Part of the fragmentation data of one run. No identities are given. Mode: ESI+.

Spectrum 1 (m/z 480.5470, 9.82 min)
480.549 [100]
255.272 [21]
333.163 [16]
235.050 [15]
270.314 [13]
140.086 [12]
307.184 [12]
151.991 [12]
124.864 [12]
183.173 [12]
337.097 [12]
160.021 [11]
224.086 [11]
227.195 [11]
463.129 [11]
230.234 [10]
166.068 [10]
228.086 [10]
231.243 [9]
311.281 [9]
353.266 [9]
415.270 [9]
258.273 [9]
273.254 [9]
402.209 [9]
447.192 [9]
186.880 [8]
390.125 [8]
324.236 [8]
465.515 [8]
478.533 [8]
423.224 [8]
464.538 [8]
347.191 [8]
474.908 [6]
405.236 [5]

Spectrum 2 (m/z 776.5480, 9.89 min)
184.062 [100]
597.483 [29]
185.063 [19]
734.507 [15]
389.299 [14]
575.492 [13]
361.272 [12]
164.002 [12]
773.498 [11]
454.872 [11]
234.934 [11]
773.534 [11]
412.819 [10]
146.969 [10]
288.262 [10]
289.282 [10]
598.471 [10]
133.070 [10]
109.088 [10]
342.768 [10]
593.506 [10]
717.443 [10]
774.543 [10]
165.001 [10]
634.518 [10]
731.507 [10]
772.622 [10]
161.003 [9]
364.280 [9]
387.272 [9]
420.313 [9]
453.228 [9]
733.507 [9]
244.043 [9]
339.320 [9]
724.468 [9]

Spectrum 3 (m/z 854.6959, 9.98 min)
184.061 [100]
854.707 [21]
305.981 [14]
448.837 [13]
551.497 [13]
213.216 [12]
354.152 [12]
850.617 [12]
297.077 [12]
318.002 [11]
742.671 [11]
347.080 [10]
773.556 [10]
818.499 [10]
185.067 [10]
323.152 [10]
299.054 [10]
697.468 [10]
782.322 [10]
799.539 [10]
208.881 [9]
494.802 [9]
117.076 [9]
756.562 [9]
266.844 [9]
504.342 [9]
407.091 [9]
834.587 [9]
148.974 [9]
320.852 [9]
461.198 [9]
514.978 [9]
577.520 [9]
342.297 [8]
401.284 [8]
512.225 [8]

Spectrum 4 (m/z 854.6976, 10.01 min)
184.061 [100]
577.517 [20]
185.065 [17]
283.007 [13]
854.706 [11]
784.560 [10]
591.362 [9]
792.584 [9]
599.504 [9]
794.601 [9]
348.359 [8]
852.728 [8]
578.248 [8]
851.680 [8]
378.817 [7]
647.482 [7]
800.527 [7]
852.682 [7]
117.079 [7]
164.983 [7]
351.889 [7]
584.979 [7]
584.335 [7]
310.121 [7]
671.501 [7]
771.500 [7]
150.049 [6]
779.616 [6]
798.512 [6]
496.940 [6]
790.631 [6]
793.599 [6]
283.995 [6]
551.475 [6]
699.653 [6]
385.154 [6]

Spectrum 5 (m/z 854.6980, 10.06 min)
184.062 [100]
783.584 [22]
784.583 [16]
265.184 [15]
137.081 [14]
794.638 [14]
146.971 [13]
278.928 [13]
412.168 [13]
185.066 [12]
233.163 [12]
692.535 [12]
782.654 [12]
136.091 [12]
131.066 [12]
540.078 [12]
809.017 [12]
193.092 [12]
587.785 [12]
251.175 [11]
577.526 [11]
609.300 [11]
733.510 [11]
667.596 [10]
851.634 [10]
216.913 [10]
355.886 [10]
592.058 [10]
95.033 [10]
790.557 [10]
788.561 [10]
552.514 [10]
785.332 [10]
796.210 [10]
567.286 [9]
86.077 [9]

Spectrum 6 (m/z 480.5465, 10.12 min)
480.543 [100]
158.949 [24]
464.513 [23]
230.241 [22]
256.254 [19]
283.305 [16]
228.266 [15]
226.247 [14]
242.270 [13]
316.703 [13]
123.064 [13]
284.803 [13]
315.028 [13]
418.184 [13]
377.252 [12]
234.952 [12]
210.012 [12]
256.277 [12]
223.138 [11]
117.052 [11]
284.287 [11]
441.210 [11]
90.959 [11]
184.975 [10]
376.303 [10]
441.297 [10]
421.185 [10]
470.841 [10]
292.976 [9]
322.114 [9]
266.267 [9]
350.131 [9]
98.965 [9]
184.875 [8]
380.278 [8]
417.088 [8]

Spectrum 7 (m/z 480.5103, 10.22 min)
480.513 [100]
389.073 [15]
337.099 [13]
55.898 [11]
134.986 [11]
139.060 [11]
273.138 [11]
251.017 [10]
107.951 [10]
243.925 [10]
310.086 [10]
344.127 [10]
254.307 [10]
375.285 [10]
457.690 [10]
271.099 [9]
311.283 [9]
117.946 [9]
210.037 [9]
176.051 [9]
216.914 [9]
176.075 [9]
231.043 [9]
465.518 [9]
220.004 [8]
120.065 [8]
299.157 [8]
205.881 [8]
248.911 [8]
270.307 [8]
287.985 [8]
371.317 [8]
167.032 [8]
350.142 [8]
411.357 [8]
239.139 [8]

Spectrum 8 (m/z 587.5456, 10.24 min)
587.547 [100]
459.326 [12]
450.840 [11]
245.069 [10]
303.800 [10]
585.520 [10]
356.209 [10]
151.000 [10]
447.246 [10]
175.032 [9]
237.136 [9]
357.869 [9]
216.922 [9]
469.371 [9]
535.970 [8]
176.055 [8]
196.960 [8]
327.829 [8]
559.393 [8]
367.253 [8]
421.206 [8]
198.856 [8]
585.460 [8]
352.788 [7]
515.501 [7]
147.039 [7]
243.131 [7]
441.297 [7]
268.021 [7]
375.177 [7]
585.417 [7]
320.894 [7]
90.955 [7]
157.075 [7]
174.107 [7]
252.241 [7]

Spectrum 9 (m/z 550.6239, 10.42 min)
550.624 [100]
90.956 [14]
173.128 [14]
420.125 [13]
313.280 [13]
314.978 [11]
373.166 [11]
208.872 [11]
216.916 [11]
282.262 [11]
346.780 [11]
278.985 [11]
156.134 [10]
288.931 [10]
449.368 [10]
548.599 [10]
276.867 [10]
186.050 [10]
287.962 [10]
294.939 [10]
424.832 [9]
380.281 [9]
404.896 [9]
402.213 [9]
218.917 [9]
255.281 [9]
290.979 [8]
296.289 [8]
302.820 [8]
210.912 [8]
371.237 [8]
390.093 [8]
548.296 [8]
117.078 [8]
208.895 [8]
251.106 [8]

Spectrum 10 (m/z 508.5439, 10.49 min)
508.541 [100]
184.874 [22]
256.251 [20]
284.292 [13]
258.273 [12]
350.064 [12]
228.215 [10]
254.238 [10]
439.070 [10]
282.308 [9]
226.121 [9]
116.088 [9]
128.054 [9]
240.257 [9]
308.182 [9]
282.269 [9]
464.503 [9]
238.105 [8]
277.132 [8]
297.201 [8]
304.972 [8]
318.797 [8]
371.152 [8]
117.901 [8]
256.108 [8]
469.324 [8]
480.845 [8]
177.098 [8]
225.231 [8]
506.487 [8]
166.081 [8]
283.162 [8]
493.601 [8]
506.273 [8]
257.258 [7]
443.220 [7]

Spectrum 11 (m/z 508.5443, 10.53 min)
508.545 [100]
256.257 [20]
177.106 [19]
464.916 [17]
155.095 [16]
112.071 [16]
121.044 [15]
286.174 [14]
85.029 [14]
257.262 [14]
506.354 [14]
104.994 [13]
158.959 [13]
236.097 [13]
282.266 [13]
368.947 [13]
118.970 [13]
225.159 [13]
337.843 [13]
254.231 [12]
299.299 [12]
442.401 [12]
196.960 [12]
312.124 [12]
343.210 [12]
171.055 [12]
54.067 [11]
174.053 [11]
216.919 [11]
371.165 [11]
283.092 [11]
323.146 [11]
124.066 [11]
241.794 [11]
281.148 [11]
399.261 [11]

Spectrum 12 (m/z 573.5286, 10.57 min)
573.531 [100]
543.285 [11]
395.202 [10]
162.985 [10]
375.177 [10]
242.845 [10]
528.271 [10]
80.930 [9]
207.957 [9]
101.047 [9]
310.825 [9]
318.257 [9]
268.812 [9]
367.218 [9]
195.086 [8]
215.904 [8]
235.196 [8]
284.812 [8]
184.879 [8]
226.938 [8]
222.900 [8]
250.910 [8]
324.898 [8]
146.998 [8]
256.811 [8]
292.163 [8]
216.822 [8]
383.821 [8]
254.263 [7]
285.175 [7]
478.536 [7]
508.977 [7]
297.159 [7]
317.059 [7]
203.095 [7]
252.863 [7]

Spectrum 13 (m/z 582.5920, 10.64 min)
282.274 [100]
299.299 [66]
281.286 [45]
283.276 [40]
300.299 [19]
537.534 [17]
251.986 [16]
242.835 [16]
236.023 [15]
357.152 [14]
158.954 [14]
211.048 [13]
162.986 [13]
312.345 [13]
83.038 [12]
254.060 [12]
464.526 [12]
60.008 [12]
310.952 [12]
327.337 [12]
134.989 [11]
268.305 [11]
271.109 [11]
176.049 [11]
256.276 [11]
286.241 [11]
299.113 [11]
321.137 [11]
319.159 [10]
189.004 [10]
284.156 [10]
254.272 [10]
254.977 [10]
293.903 [10]
301.303 [10]
380.770 [10]

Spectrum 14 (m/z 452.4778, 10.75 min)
452.480 [100]
256.256 [14]
200.190 [12]
216.916 [12]
132.974 [9]
150.993 [9]
107.950 [8]
185.105 [8]
96.895 [8]
247.036 [8]
258.180 [7]
203.177 [7]
282.272 [7]
285.108 [7]
271.308 [7]
223.072 [7]
359.334 [7]
360.220 [7]
184.881 [7]
354.987 [7]
182.144 [6]
328.045 [6]
162.034 [6]
88.054 [6]
212.998 [6]
228.221 [6]
134.983 [6]
415.323 [6]
82.924 [6]
381.414 [6]
408.472 [6]
307.114 [5]
243.978 [5]
221.138 [5]
280.019 [5]
176.057 [5]

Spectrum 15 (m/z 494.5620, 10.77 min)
494.561 [100]
255.273 [14]
119.104 [12]
176.052 [9]
408.444 [9]
184.877 [9]
247.021 [9]
464.486 [9]
131.990 [9]
184.969 [9]
226.949 [9]
175.019 [8]
230.980 [8]
254.276 [8]
339.075 [8]
468.410 [8]
363.688 [8]
452.475 [8]
151.964 [7]
385.302 [7]
299.112 [7]
404.248 [7]
162.995 [7]
282.312 [7]
307.107 [7]
315.197 [7]
324.354 [7]
205.955 [7]
437.276 [7]
147.001 [6]
354.976 [6]
364.435 [6]
190.002 [6]
361.243 [6]
231.046 [6]
244.127 [6]

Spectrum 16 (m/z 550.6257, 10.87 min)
550.622 [100]
176.051 [25]
87.956 [22]
102.051 [14]
467.242 [13]
255.285 [13]
162.037 [12]
305.094 [12]
485.341 [12]
119.992 [11]
225.070 [11]
298.341 [11]
261.967 [11]
506.577 [11]
323.342 [11]
478.142 [11]
296.288 [11]
342.853 [11]
411.342 [11]
223.079 [10]
263.194 [10]
313.319 [10]
135.048 [10]
158.952 [10]
355.066 [10]
323.292 [10]
216.920 [10]
301.997 [10]
313.332 [9]
313.340 [9]
278.909 [9]
171.982 [9]
240.911 [9]
300.790 [9]
289.117 [9]
434.318 [8]

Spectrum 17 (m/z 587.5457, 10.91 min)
587.544 [100]
216.915 [15]
226.947 [8]
303.281 [7]
184.876 [7]
124.070 [6]
167.907 [6]
279.049 [6]
138.084 [6]
231.050 [6]
283.828 [6]
215.992 [6]
177.003 [6]
208.887 [6]
312.303 [5]
415.101 [5]
585.471 [5]
254.298 [5]
196.849 [5]
339.222 [5]
368.783 [5]
233.018 [5]
341.176 [5]
346.089 [5]
531.617 [5]
173.003 [5]
539.530 [5]
90.963 [5]
163.043 [5]
435.213 [5]
220.781 [5]
338.962 [5]
124.924 [5]
180.063 [5]
286.857 [5]
323.142 [5]

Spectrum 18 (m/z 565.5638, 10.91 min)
282.275 [100]
310.305 [68]
264.261 [35]
327.334 [25]
299.302 [24]
309.322 [20]
520.573 [20]
283.275 [20]
226.941 [18]
281.287 [16]
311.314 [15]
563.487 [15]
285.299 [12]
226.249 [12]
176.058 [12]
265.264 [12]
196.854 [12]
247.941 [11]
134.988 [11]
300.293 [11]
555.377 [11]
441.293 [10]
107.956 [10]
167.028 [10]
296.335 [10]
310.381 [10]
252.264 [9]
184.875 [9]
206.889 [9]
221.067 [9]
450.090 [9]
139.013 [9]
230.253 [9]
249.961 [9]
282.156 [9]
293.917 [9]

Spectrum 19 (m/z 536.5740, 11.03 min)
282.273 [100]
281.286 [61]
536.582 [60]
299.298 [56]
283.275 [48]
300.301 [36]
138.893 [22]
301.220 [19]
226.240 [15]
400.981 [15]
253.914 [15]
520.536 [14]
372.237 [14]
233.013 [14]
254.040 [14]
533.221 [14]
226.979 [14]
480.268 [14]
337.097 [13]
223.758 [13]
275.988 [13]
452.144 [13]
216.912 [13]
248.153 [13]
415.018 [13]
244.841 [12]
519.543 [12]
279.267 [12]
357.131 [12]
176.055 [12]
232.890 [12]
255.249 [12]
268.287 [12]
285.071 [12]
254.234 [12]
534.558 [12]

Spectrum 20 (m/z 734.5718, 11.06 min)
184.062 [100]
158.949 [18]
311.113 [17]
339.295 [15]
444.049 [15]
534.889 [15]
358.968 [15]
410.862 [15]
206.878 [14]
392.272 [14]
395.139 [13]
147.015 [13]
199.131 [13]
255.962 [13]
190.008 [13]
123.088 [12]
216.912 [12]
290.996 [12]
132.976 [12]
134.985 [12]
438.228 [12]
556.974 [12]
82.929 [12]
184.877 [12]
270.972 [12]
374.985 [12]
701.289 [12]
185.071 [12]
186.063 [12]
541.137 [12]
196.129 [11]
320.969 [11]
394.780 [11]
685.325 [11]
225.869 [11]
288.944 [11]

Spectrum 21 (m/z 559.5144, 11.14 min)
559.512 [100]
90.962 [22]
158.946 [9]
216.911 [8]
190.012 [8]
87.027 [8]
103.996 [7]
133.998 [7]
162.981 [7]
95.033 [7]
106.009 [7]
162.045 [7]
176.051 [7]
357.971 [7]
283.171 [7]
269.233 [6]
208.875 [6]
161.001 [6]
230.998 [6]
352.963 [6]
254.897 [6]
140.890 [6]
233.066 [6]
286.025 [6]
301.006 [5]
510.283 [5]
232.014 [5]
180.896 [5]
191.051 [5]
243.841 [5]
291.036 [5]
305.086 [5]
299.301 [5]
351.218 [5]
557.373 [5]
197.016 [4]

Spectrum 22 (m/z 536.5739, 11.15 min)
536.571 [100]
282.271 [56]
299.298 [45]
281.288 [35]
300.301 [31]
283.273 [18]
519.528 [16]
293.926 [14]
170.106 [14]
176.052 [12]
332.866 [12]
533.538 [12]
534.563 [12]
82.926 [12]
177.059 [12]
315.038 [12]
342.867 [12]
107.954 [11]
450.498 [11]
498.377 [11]
233.024 [11]
359.971 [11]
310.307 [11]
471.336 [11]
190.008 [11]
206.877 [11]
403.996 [11]
134.987 [10]
216.916 [10]
226.938 [10]
242.932 [10]
298.971 [10]
342.988 [10]
152.074 [10]
352.945 [10]
338.372 [10]

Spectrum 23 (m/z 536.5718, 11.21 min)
536.573 [100]
299.299 [42]
282.272 [26]
281.287 [18]
283.275 [11]
534.571 [10]
82.925 [8]
193.982 [8]
176.999 [7]
412.026 [7]
234.014 [7]
176.054 [7]
216.909 [7]
331.134 [7]
262.072 [6]
279.918 [6]
310.873 [6]
343.054 [6]
214.108 [6]
198.853 [6]
248.015 [6]
410.064 [6]
68.096 [6]
162.036 [6]
242.833 [6]
371.121 [6]
254.941 [6]
285.080 [6]
196.856 [6]
254.277 [5]
272.997 [5]
276.870 [5]
291.955 [5]
164.016 [5]
200.851 [5]
475.270 [5]

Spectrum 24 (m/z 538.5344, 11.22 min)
536.571 [100]
282.271 [50]
299.298 [36]
281.286 [31]
284.802 [17]
300.300 [16]
216.911 [15]
501.331 [12]
279.316 [10]
508.810 [10]
158.946 [9]
223.955 [9]
472.337 [9]
306.922 [9]
308.006 [9]
413.270 [9]
189.004 [9]
215.760 [8]
176.048 [8]
283.292 [8]
386.989 [8]
219.759 [8]
223.865 [8]
282.204 [8]
254.037 [8]
287.991 [8]
282.171 [8]
342.711 [7]
233.907 [7]
265.896 [7]
365.186 [7]
376.151 [7]
439.031 [7]
118.054 [7]
412.814 [7]
423.899 [7]

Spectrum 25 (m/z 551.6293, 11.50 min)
551.628 [100]
294.271 [28]
494.564 [27]
205.143 [25]
281.018 [24]
269.263 [22]
287.984 [22]
416.207 [22]
166.119 [22]
281.158 [22]
270.268 [22]
80.934 [21]
184.205 [21]
270.318 [21]
437.384 [21]
102.047 [20]
103.992 [20]
481.233 [20]
530.778 [20]
288.930 [20]
291.858 [20]
296.303 [20]
378.013 [20]
356.142 [19]
216.914 [19]
233.014 [19]
371.054 [19]
376.114 [18]
90.961 [18]
200.943 [18]
393.218 [18]
487.011 [18]
158.158 [18]
310.878 [18]
492.537 [18]
499.363 [18]

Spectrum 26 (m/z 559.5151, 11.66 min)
559.515 [100]
226.946 [24]
500.043 [17]
259.104 [16]
82.924 [16]
233.064 [15]
134.992 [15]
146.999 [15]
216.915 [15]
101.047 [14]
359.154 [14]
501.115 [14]
332.870 [14]
195.963 [13]
125.104 [12]
334.817 [12]
90.958 [12]
176.049 [12]
282.302 [12]
496.228 [12]
522.544 [12]
103.935 [12]
120.971 [12]
158.957 [11]
284.800 [11]
122.094 [11]
231.002 [11]
264.948 [11]
337.113 [11]
541.503 [11]
175.022 [11]
200.939 [11]
89.041 [10]
237.783 [10]
263.839 [10]
328.910 [10]

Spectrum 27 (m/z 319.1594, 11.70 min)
319.158 [100]
213.101 [72]
173.136 [19]
225.105 [16]
251.850 [16]
211.082 [15]
287.153 [15]
190.088 [15]
223.078 [15]
153.035 [14]
237.104 [14]
253.079 [14]
236.157 [14]
249.103 [14]
80.926 [14]
205.100 [13]
236.098 [13]
260.096 [13]
302.135 [13]
264.143 [13]
136.071 [13]
170.060 [12]
224.092 [12]
261.101 [12]
156.062 [12]
287.109 [12]
105.053 [12]
158.055 [12]
196.074 [12]
214.111 [12]
293.153 [11]
159.094 [11]
317.216 [11]
212.089 [9]
197.085 [9]
61.069 [8]

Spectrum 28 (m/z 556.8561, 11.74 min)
226.944 [100]
242.846 [70]
190.022 [67]
371.276 [63]
209.062 [62]
422.893 [58]
335.035 [56]
328.759 [55]
423.854 [54]
403.961 [53]
132.981 [52]
206.882 [52]
233.012 [52]
316.897 [50]
396.116 [50]
346.173 [49]
87.020 [48]
288.981 [48]
387.033 [48]
426.251 [48]
413.259 [47]
112.050 [46]
295.889 [46]
399.177 [45]
196.861 [43]
495.572 [43]
216.910 [43]
237.979 [41]
162.987 [40]
224.977 [40]
283.318 [40]
395.891 [40]
486.990 [40]
354.897 [39]
439.824 [39]
217.915 [38]

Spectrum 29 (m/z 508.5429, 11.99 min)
508.541 [100]
254.277 [26]
256.257 [19]
259.270 [18]
270.866 [18]
130.141 [17]
315.112 [16]
336.196 [15]
389.163 [15]
257.229 [15]
134.988 [14]
86.067 [13]
90.955 [13]
216.910 [13]
250.873 [13]
176.056 [13]
177.060 [12]
345.182 [12]
217.089 [12]
238.049 [12]
255.917 [12]
287.978 [12]
319.041 [12]
373.170 [12]
381.332 [12]
400.273 [12]
366.054 [12]
294.158 [11]
443.316 [11]
80.937 [11]
228.227 [11]
268.294 [11]
309.299 [11]
160.021 [11]
200.060 [11]
207.049 [11]

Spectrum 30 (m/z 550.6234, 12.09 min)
550.625 [100]
158.952 [33]
298.305 [28]
85.082 [20]
282.274 [18]
176.051 [17]
99.064 [14]
106.959 [14]
508.538 [14]
198.991 [14]
277.026 [13]
311.316 [13]
390.848 [13]
240.106 [13]
162.037 [12]
314.312 [12]
172.104 [12]
295.264 [12]
380.983 [12]
468.996 [12]
298.332 [12]
299.305 [12]
231.056 [12]
288.934 [12]
357.144 [12]
322.352 [11]
464.508 [11]
134.005 [11]
298.099 [11]
237.099 [11]
494.555 [11]
524.941 [11]
548.287 [11]
97.923 [11]
266.838 [11]
488.886 [11]

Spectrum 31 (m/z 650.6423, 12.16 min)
264.259 [100]
176.053 [20]
615.611 [18]
265.256 [15]
218.903 [13]
226.941 [12]
158.950 [11]
332.808 [11]
134.989 [11]
538.508 [11]
205.986 [10]
117.073 [10]
156.102 [10]
311.832 [10]
282.268 [10]
204.968 [9]
392.409 [9]
175.134 [9]
234.882 [9]
331.152 [9]
216.910 [9]
295.890 [9]
583.258 [9]
366.232 [9]
287.230 [8]
204.918 [8]
305.934 [8]
253.284 [8]
162.990 [8]
248.072 [8]
262.939 [8]
337.099 [8]
252.269 [8]
303.955 [8]
384.764 [8]
412.818 [8]

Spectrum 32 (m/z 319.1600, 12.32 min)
319.161 [100]
213.102 [62]
230.069 [18]
237.102 [17]
185.082 [17]
212.051 [17]
295.189 [16]
260.155 [15]
107.047 [15]
80.928 [14]
303.139 [14]
149.088 [13]
212.106 [13]
278.134 [13]
55.898 [13]
171.065 [13]
124.864 [12]
143.055 [12]
238.099 [12]
249.106 [12]
274.129 [12]
210.095 [12]
190.123 [11]
250.105 [10]
184.969 [10]
190.005 [10]
217.068 [10]
262.105 [10]
162.080 [9]
305.125 [9]
317.123 [9]
257.044 [9]
214.105 [8]
261.166 [8]
296.053 [8]
157.052 [8]

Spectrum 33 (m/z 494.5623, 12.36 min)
494.562 [100]
254.273 [8]
270.309 [4]
162.984 [4]
162.035 [4]
242.276 [3]
85.079 [3]
242.243 [2]
271.302 [2]
226.982 [2]
199.156 [2]
120.916 [2]
240.264 [2]
384.955 [2]
177.092 [2]
311.105 [2]
298.995 [2]
201.001 [2]
87.955 [2]
242.211 [2]
258.189 [2]
193.067 [2]
104.981 [2]
227.039 [2]
241.033 [2]
475.502 [2]
151.954 [2]
329.985 [2]
464.513 [2]
243.282 [2]
268.285 [2]
478.523 [2]
407.207 [1]
420.280 [1]
226.243 [1]
158.946 [1]

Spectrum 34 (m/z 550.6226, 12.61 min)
550.626 [100]
298.301 [25]
176.049 [19]
214.010 [17]
296.242 [17]
191.004 [16]
80.926 [16]
211.990 [16]
508.539 [15]
521.676 [15]
148.972 [15]
123.064 [15]
358.016 [15]
434.148 [15]
276.881 [14]
163.058 [14]
162.039 [14]
492.540 [14]
96.909 [13]
206.878 [13]
268.249 [13]
227.945 [13]
509.574 [13]
475.919 [12]
233.015 [12]
195.965 [12]
216.114 [12]
296.276 [12]
325.196 [12]
189.099 [12]
282.319 [11]
264.848 [11]
76.084 [11]
506.559 [11]
196.854 [11]
307.934 [11]

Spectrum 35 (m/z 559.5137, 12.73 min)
559.510 [100]
158.951 [43]
162.983 [36]
218.914 [31]
90.958 [29]
82.926 [23]
101.043 [23]
160.016 [23]
102.854 [22]
200.849 [22]
178.017 [21]
216.913 [21]
354.995 [20]
556.577 [20]
228.852 [20]
234.082 [19]
301.176 [19]
162.042 [18]
254.048 [18]
226.946 [18]
326.111 [18]
102.079 [17]
289.127 [17]
220.031 [17]
313.161 [16]
187.172 [16]
213.004 [16]
328.118 [16]
233.128 [16]
87.963 [15]
142.963 [15]
228.005 [15]
261.076 [15]
389.293 [15]
150.998 [15]
207.015 [15]

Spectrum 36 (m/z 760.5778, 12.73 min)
184.061 [100]
760.583 [32]
226.941 [23]
216.908 [16]
539.262 [16]
758.580 [14]
176.053 [14]
117.078 [14]
232.882 [13]
162.990 [12]
441.038 [12]
489.898 [12]
269.942 [12]
444.946 [12]
422.881 [12]
436.865 [12]
97.058 [11]
138.891 [11]
233.161 [11]
483.914 [11]
551.509 [11]
175.174 [11]
223.952 [11]
227.939 [10]
400.819 [10]
554.266 [10]
138.079 [10]
218.911 [10]
161.900 [10]
306.926 [10]
323.171 [10]
608.403 [10]
318.893 [10]
454.859 [10]
371.058 [10]
423.187 [10]

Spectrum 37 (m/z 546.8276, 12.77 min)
195.957 [100]
287.021 [70]
120.954 [66]
216.913 [63]
90.955 [62]
96.905 [58]
360.990 [58]
105.051 [57]
183.009 [57]
80.928 [56]
176.052 [52]
190.011 [52]
351.948 [52]
300.045 [52]
103.993 [51]
217.912 [49]
544.523 [49]
508.550 [48]
227.012 [47]
174.990 [46]
226.976 [44]
251.125 [44]
304.982 [44]
158.955 [43]
162.033 [43]
175.927 [42]
184.967 [42]
226.941 [42]
159.956 [39]
411.442 [39]
451.355 [39]
175.019 [39]
222.257 [39]
416.243 [39]
206.883 [38]
316.844 [38]

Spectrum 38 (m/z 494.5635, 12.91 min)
494.564 [100]
254.277 [13]
134.992 [10]
371.156 [9]
319.163 [7]
309.118 [7]
91.039 [7]
163.028 [6]
349.087 [6]
158.948 [6]
270.975 [6]
274.099 [5]
103.990 [5]
198.209 [5]
213.972 [5]
254.181 [5]
402.077 [5]
96.905 [5]
426.400 [5]
160.021 [5]
221.017 [5]
242.279 [5]
311.885 [5]
421.218 [5]
162.037 [5]
162.987 [5]
80.926 [5]
174.924 [5]
461.190 [5]
304.122 [5]
229.153 [4]
277.175 [4]
400.035 [4]
415.226 [4]
479.251 [4]
196.980 [4]

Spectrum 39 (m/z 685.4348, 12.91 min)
685.431 [100]
216.912 [27]
158.949 [19]
90.961 [15]
206.878 [15]
226.946 [15]
411.008 [14]
204.130 [14]
450.115 [14]
117.074 [14]
120.024 [14]
165.040 [13]
190.005 [13]
320.215 [13]
376.184 [13]
443.823 [13]
133.070 [12]
252.864 [12]
315.035 [12]
266.841 [12]
324.194 [12]
146.996 [12]
307.843 [12]
166.083 [12]
234.943 [12]
162.032 [11]
209.022 [11]
255.225 [11]
399.308 [11]
414.825 [11]
490.135 [11]
124.068 [11]
162.992 [11]
410.839 [11]
548.841 [11]
619.524 [11]

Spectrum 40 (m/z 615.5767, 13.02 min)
615.574 [100]
226.943 [12]
89.044 [9]
423.076 [9]
218.908 [9]
344.872 [9]
229.011 [8]
158.955 [8]
166.096 [8]
249.929 [8]
583.397 [8]
613.557 [8]
203.117 [8]
267.998 [8]
613.384 [8]
162.032 [8]
216.913 [8]
257.219 [8]
125.070 [8]
242.926 [8]
490.310 [8]
579.543 [8]
90.956 [7]
278.912 [7]
163.045 [7]
255.923 [7]
290.931 [7]
613.768 [7]
220.101 [7]
162.986 [7]
196.856 [7]
272.899 [7]
336.791 [7]
381.309 [7]
503.203 [7]
175.027 [7]

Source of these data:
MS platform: maXis
Method: C18 reversed-phase, positive ESI, maXis qTOF
Run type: blank
Title: Cross Sectional CF Sputum Samples
Keywords: cystic fibrosis, sputum
